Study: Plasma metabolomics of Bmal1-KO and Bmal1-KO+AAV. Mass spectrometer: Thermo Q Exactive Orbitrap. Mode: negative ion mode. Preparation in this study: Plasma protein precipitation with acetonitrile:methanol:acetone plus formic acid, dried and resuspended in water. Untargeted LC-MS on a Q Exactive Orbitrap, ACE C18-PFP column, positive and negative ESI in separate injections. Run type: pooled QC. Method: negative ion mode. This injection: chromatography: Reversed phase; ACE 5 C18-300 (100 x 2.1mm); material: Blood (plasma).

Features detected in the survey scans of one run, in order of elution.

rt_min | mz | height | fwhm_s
11.31 | 301.165 | 2.4e4 | 4
11.32 | 92.007 | 8.7e4 | 2
11.32 | 195.066 | 2.7e4 | 6
11.32 | 225.055 | 1.9e4 | 3
11.32 | 582.879 | 2.7e4 | 108
11.33 | 446.905 | 4.4e4 | 116
11.33 | 285.171 | 6.8e4 | 3
11.34 | 257.139 | 8.2e4 | 5
11.34 | 240.059 | 5.5e4 | 3
11.34 | 241.056 | 3.1e4 | 3
11.35 | 223.028 | 4.5e4 | 3
11.35 | 299.186 | 2.7e4 | 4
11.35 | 356.132 | 7.6e4 | 3
11.36 | 139.999 | 3.3e4 | 3
11.37 | 514.893 | 3.7e4 | 117
11.38 | 211.134 | 1.3e5 | 3
11.38 | 96.960 | 1.9e4 | 43
11.39 | 169.087 | 1.4e5 | 5
11.39 | 378.918 | 6.4e4 | 136
11.39 | 267.121 | 3.1e4 | 4
11.40 | 199.134 | 1.5e5 | 7
11.40 | 209.081 | 2.0e4 | 3
11.40 | 213.015 | 2.9e4 | 7
11.42 | 578.868 | 1.8e4 | 34
11.43 | 211.097 | 2.2e4 | 12
11.44 | 227.129 | 1.3e5 | 3
11.45 | 217.144 | 7.7e4 | 4
11.46 | 199.097 | 7.7e4 | 5
11.46 | 310.931 | 6.8e4 | 137
11.47 | 356.132 | 8.4e4 | 3
11.47 | 90.027 | 2.1e4 | 79
11.47 | 290.197 | 1.9e4 | 11
11.48 | 92.007 | 8.5e4 | 22
11.48 | 374.906 | 3.4e4 | 175
11.48 | 255.121 | 7.8e4 | 3
11.48 | 255.066 | 1.9e4 | 4
11.49 | 203.129 | 3.6e4 | 4
11.50 | 251.092 | 1.3e5 | 3
11.50 | 231.160 | 2.0e4 | 11
11.51 | 151.040 | 6.4e4 | 8
11.52 | 188.951 | 1.5e5 | 5
11.52 | 192.945 | 1.9e4 | 4
11.52 | 261.134 | 3.7e4 | 3
11.52 | 258.936 | 2.8e4 | 5
11.53 | 256.939 | 4.6e4 | 4
11.53 | 144.962 | 3.2e4 | 4
11.54 | 253.106 | 5.2e4 | 3
11.54 | 299.186 | 3.5e4 | 4
11.55 | 152.035 | 3.2e4 | 6
11.55 | 93.007 | 4.0e4 | 15
11.55 | 524.278 | 2.8e4 | 8
11.55 | 239.129 | 2.7e4 | 15
11.55 | 330.238 | 1.9e4 | 3
11.56 | 213.149 | 8.2e4 | 4
11.58 | 588.330 | 3.6e4 | 19
11.58 | 190.051 | 3.6e4 | 3
11.59 | 315.181 | 8.6e4 | 3
11.59 | 249.076 | 1.9e4 | 3
11.59 | 289.069 | 5.7e4 | 3
11.60 | 144.045 | 2.2e4 | 107
11.64 | 202.153 | 1.9e4 | 5
11.64 | 197.061 | 3.5e4 | 3
11.64 | 287.186 | 3.0e4 | 3
11.64 | 148.949 | 2.2e4 | 102
11.65 | 93.007 | 3.9e4 | 12
11.65 | 387.286 | 4.5e4 | 3
11.66 | 333.130 | 3.5e4 | 3
11.66 | 301.202 | 2.2e4 | 4
11.68 | 183.102 | 7.7e4 | 4
11.68 | 249.113 | 6.3e4 | 3
11.68 | 211.134 | 1.3e5 | 3
11.69 | 227.129 | 1.1e5 | 4
11.69 | 358.096 | 2.7e4 | 3
11.69 | 465.226 | 2.9e4 | 2
11.69 | 493.068 | 2.6e4 | 3
11.70 | 425.080 | 4.1e4 | 3
11.70 | 183.139 | 2.9e4 | 3
11.70 | 267.123 | 2.8e4 | 4
11.70 | 311.087 | 2.7e4 | 3
11.70 | 86.986 | 1.9e4 | 42
11.70 | 357.093 | 1.6e5 | 3
11.70 | 305.079 | 3.1e4 | 3
11.70 | 225.113 | 2.7e4 | 5
11.70 | 351.076 | 2.0e4 | 3
11.70 | 331.249 | 1.9e4 | 3
11.71 | 270.207 | 5.5e4 | 3
11.71 | 315.046 | 4.9e4 | 3
11.72 | 264.049 | 7.5e4 | 4
11.72 | 180.080 | 3.6e4 | 4
11.73 | 181.087 | 4.4e4 | 4
11.73 | 235.097 | 1.9e4 | 3
11.74 | 253.106 | 2.1e4 | 8
11.74 | 269.138 | 1.5e5 | 3
11.74 | 185.118 | 1.4e5 | 4
11.74 | 337.125 | 2.0e4 | 3
11.75 | 303.145 | 3.2e4 | 3
11.75 | 343.224 | 3.1e4 | 3
11.77 | 92.007 | 8.6e4 | 6
11.79 | 255.160 | 1.2e5 | 3
11.79 | 319.080 | 5.6e4 | 3
11.80 | 299.186 | 6.8e4 | 3
11.80 | 179.108 | 2.1e4 | 3
11.80 | 229.181 | 1.4e5 | 3
11.80 | 165.055 | 4.2e4 | 5
11.80 | 297.169 | 2.7e4 | 3
11.80 | 313.202 | 2.0e4 | 4
11.80 | 341.061 | 1.9e4 | 3
11.81 | 397.220 | 8.7e4 | 4
11.81 | 197.118 | 2.2e4 | 7
11.81 | 87.008 | 1.2e5 | 90
11.82 | 92.007 | 8.3e4 | 3
11.82 | 283.116 | 2.9e4 | 3
11.82 | 321.132 | 7.6e4 | 3
11.82 | 209.154 | 7.5e4 | 3
11.82 | 287.222 | 3.5e4 | 4
11.83 | 219.102 | 2.1e4 | 3
11.84 | 170.985 | 3.0e4 | 6
11.85 | 223.134 | 4.7e4 | 4
11.85 | 217.144 | 6.7e4 | 3
11.86 | 199.134 | 9.0e4 | 4
11.88 | 205.087 | 2.5e4 | 4
11.90 | 92.007 | 8.6e4 | 10
11.91 | 223.097 | 8.2e4 | 3
11.91 | 656.885 | 2.1e4 | 78
11.92 | 500.278 | 1.6e5 | 6
11.92 | 311.186 | 6.7e4 | 3
11.92 | 215.165 | 9.6e4 | 7
11.94 | 277.144 | 1.9e4 | 6
11.95 | 255.122 | 2.7e4 | 9
11.96 | 253.181 | 2.8e4 | 3
11.96 | 325.202 | 2.3e4 | 4
11.96 | 384.935 | 1.3e5 | 202
11.98 | 313.165 | 4.4e4 | 3
11.98 | 313.202 | 2.6e4 | 3
11.99 | 520.910 | 6.6e4 | 168
12.00 | 241.144 | 6.1e4 | 13
12.00 | 287.222 | 4.0e4 | 3
12.02 | 215.051 | 1.1e5 | 4
12.02 | 240.928 | 2.5e4 | 185
12.02 | 207.139 | 7.9e4 | 3
12.02 | 197.963 | 7.4e4 | 157
12.02 | 317.064 | 2.6e4 | 3
12.04 | 306.919 | 6.0e4 | 194
12.05 | 217.144 | 2.2e4 | 7
12.05 | 231.175 | 2.1e4 | 2
12.06 | 305.082 | 1.6e5 | 3
12.06 | 442.894 | 2.6e4 | 176
12.06 | 307.155 | 2.0e4 | 3
12.06 | 172.941 | 1.9e4 | 62
12.09 | 362.941 | 3.5e4 | 150
12.09 | 564.330 | 5.6e4 | 15
12.10 | 428.313 | 7.2e4 | 3
12.10 | 401.293 | 1.4e5 | 3
12.10 | 285.207 | 2.2e4 | 5
12.11 | 479.310 | 2.2e4 | 3
12.11 | 476.278 | 6.8e4 | 5
12.11 | 231.160 | 2.2e4 | 4
12.12 | 92.007 | 8.4e4 | 6
12.13 | 227.165 | 9.1e4 | 4
12.14 | 273.207 | 4.0e4 | 3
12.14 | 347.145 | 3.4e4 | 3
12.16 | 183.102 | 4.6e4 | 4
12.17 | 92.007 | 8.8e4 | 5
12.17 | 253.144 | 5.1e4 | 5
12.20 | 193.926 | 2.4e4 | 141
12.22 | 191.108 | 6.4e4 | 3
12.22 | 166.051 | 2.4e4 | 5
12.22 | 279.160 | 1.2e5 | 3
12.23 | 313.238 | 2.0e4 | 4
12.24 | 285.116 | 2.6e4 | 3
12.24 | 196.984 | 2.2e4 | 32
12.25 | 313.202 | 4.0e4 | 3
12.25 | 211.134 | 4.2e4 | 11
12.25 | 267.121 | 3.5e4 | 3
12.26 | 199.134 | 1.6e5 | 3
12.26 | 92.007 | 8.9e4 | 6
12.26 | 221.154 | 8.1e4 | 3
12.26 | 251.129 | 1.1e5 | 3
12.26 | 273.207 | 1.0e5 | 3
12.26 | 429.150 | 3.8e4 | 3
12.26 | 395.243 | 3.4e4 | 3
12.26 | 220.146 | 3.2e4 | 3
12.27 | 236.105 | 9.6e4 | 3
12.30 | 269.176 | 9.8e4 | 3
12.30 | 165.055 | 2.4e4 | 5
12.32 | 92.007 | 8.4e4 | 1
12.32 | 377.158 | 5.3e4 | 3
12.33 | 304.968 | 2.5e4 | 3
12.33 | 267.160 | 2.3e4 | 11
12.35 | 92.006 | 7.9e4 | 1
12.35 | 255.123 | 3.7e4 | 4
12.35 | 311.185 | 2.7e4 | 3
12.35 | 237.149 | 6.9e4 | 3
12.36 | 307.155 | 2.4e4 | 3
12.38 | 92.007 | 8.2e4 | 3
12.39 | 231.160 | 7.9e4 | 4
12.41 | 197.118 | 1.9e4 | 7
12.41 | 287.222 | 8.0e4 | 3
12.41 | 255.160 | 3.5e4 | 10
12.41 | 313.238 | 3.1e4 | 6
